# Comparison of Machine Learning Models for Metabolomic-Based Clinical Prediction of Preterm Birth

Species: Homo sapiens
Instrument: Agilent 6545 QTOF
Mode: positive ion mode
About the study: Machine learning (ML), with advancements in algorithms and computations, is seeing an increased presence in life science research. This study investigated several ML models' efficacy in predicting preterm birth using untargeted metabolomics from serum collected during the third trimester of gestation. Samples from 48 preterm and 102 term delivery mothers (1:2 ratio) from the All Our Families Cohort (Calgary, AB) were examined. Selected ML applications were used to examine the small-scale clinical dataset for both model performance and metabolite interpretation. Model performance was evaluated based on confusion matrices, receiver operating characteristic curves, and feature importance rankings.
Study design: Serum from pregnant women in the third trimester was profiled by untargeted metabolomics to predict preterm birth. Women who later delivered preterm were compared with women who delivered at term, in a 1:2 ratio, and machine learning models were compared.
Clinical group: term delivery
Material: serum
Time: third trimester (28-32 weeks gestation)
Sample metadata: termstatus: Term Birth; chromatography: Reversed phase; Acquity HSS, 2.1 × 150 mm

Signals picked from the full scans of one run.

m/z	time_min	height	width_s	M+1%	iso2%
239.127	7.36	2.7e3	4	-	-
163.075	7.36	2.6e3	4	-	-
275.123	7.36	1.3e3	4	-	-
391.208	7.36	9.8e2	5	-	-
237.147	7.36	9.0e2	6	-	-
105.033	7.36	6.3e2	5	-	-
277.138	7.36	4.0e3	3	13	-
243.055	7.36	1.9e3	3	-	-
323.079	7.36	1.5e3	3	-	-
69.994	7.36	1.3e3	47	-	-
159.555	7.36	1.3e3	3	-	-
231.097	7.36	9.9e2	3	-	-
123.080	7.36	7.2e2	6	-	-
419.164	7.36	6.2e2	3	-	-
90.507	7.37	2.7e3	61	-	-
226.052	7.37	1.3e3	3	-	-
214.917	7.37	1.2e3	2	-	-
521.324	7.37	1.1e3	5	-	-
91.504	7.37	1.1e3	50	-	-
355.209	7.37	9.6e2	3	-	-
271.089	7.37	7.9e2	3	-	-
345.125	7.37	6.4e2	2	-	-
158.962	7.38	3.6e3	88	-	-
169.053	7.38	3.0e3	3	-	-
90.976	7.38	2.4e3	3	-	-
216.097	7.38	2.3e3	3	16	-
271.049	7.38	2.1e3	4	-	-
84.960	7.38	1.9e3	7	-	-
220.934	7.38	1.8e3	2	-	-
288.921	7.38	1.8e3	2	-	-
243.941	7.38	1.3e3	6	-	-
305.027	7.38	1.3e3	2	-	-
215.059	7.38	1.2e3	3	-	-
340.178	7.38	1.2e3	3	-	-
175.071	7.38	1.0e3	2	-	-
237.040	7.38	1.0e3	3	-	-
299.151	7.38	1.0e3	3	-	-
259.129	7.38	1.0e3	4	-	-
142.976	7.38	9.8e2	8	-	-
299.011	7.38	8.8e2	2	-	-
269.078	7.38	8.2e2	3	-	-
373.014	7.38	6.7e2	2	-	-
267.078	7.38	6.6e2	3	-	-
245.050	7.38	6.5e2	3	-	-
152.947	7.38	6.0e2	2	-	-
251.106	7.38	5.9e2	1	-	-
91.006	7.38	5.8e2	5	-	-
125.986	7.38	4.1e3	7	-	-
210.079	7.38	3.5e3	3	10	-
311.181	7.38	2.6e3	4	15	-
296.255	7.38	1.0e3	5	-	-
221.162	7.38	9.1e2	4	-	-
199.180	7.38	9.0e2	4	-	-
256.085	7.38	8.7e2	3	-	-
287.124	7.38	6.3e2	7	-	-
233.112	7.39	1.9e3	4	14	-
315.117	7.39	7.6e2	7	-	-
205.143	7.39	7.2e2	3	-	-
158.153	7.40	8.1e2	3	-	-
239.103	7.40	8.0e2	3	-	-
87.044	7.40	5.8e2	3	-	-
332.182	7.40	1.8e3	4	22	-
387.204	7.40	1.7e3	2	25	-
402.168	7.40	1.6e3	2	32	-
273.107	7.40	8.5e2	5	-	-
175.080	7.40	8.5e2	10	-	-
393.222	7.40	7.2e2	2	-	-
231.125	7.40	6.5e2	2	-	-
565.352	7.41	7.3e2	11	-	-
112.990	7.41	7.2e2	9	-	-
172.028	7.41	2.2e3	8	-	-
170.083	7.41	2.1e3	9	20	-
605.355	7.41	1.2e3	4	30	-
278.172	7.41	9.9e2	3	-	-
371.097	7.42	3.1e3	5	15	-
263.123	7.42	2.6e3	8	14	-
307.099	7.42	9.7e2	5	-	-
230.247	7.42	9.1e2	4	-	-
151.566	7.42	6.0e2	7	-	-
367.171	7.42	2.1e3	7	21	-
325.092	7.42	1.4e3	5	-	-
257.106	7.42	1.3e3	5	-	-
240.630	7.42	6.9e2	4	-	-
243.146	7.42	6.1e2	5	-	-
377.191	7.42	5.9e2	12	-	-
247.119	7.43	4.1e3	4	30	-
188.000	7.43	2.6e3	7	-	-
248.117	7.43	2.0e3	4	-	-
356.193	7.43	1.5e3	3	43	-
365.124	7.43	1.4e3	4	24	-
355.695	7.43	8.0e2	4	-	-
511.232	7.43	7.4e2	5	-	-
461.267	7.44	4.5e3	3	-	-
339.219	7.44	4.2e3	3	46	-
107.967	7.44	2.6e3	5	-	-
388.087	7.44	2.3e3	4	18	-
475.256	7.44	1.5e3	4	23	-
319.082	7.44	1.2e3	6	-	-
456.282	7.44	1.2e3	4	54	-
140.068	7.44	9.4e2	11	-	-
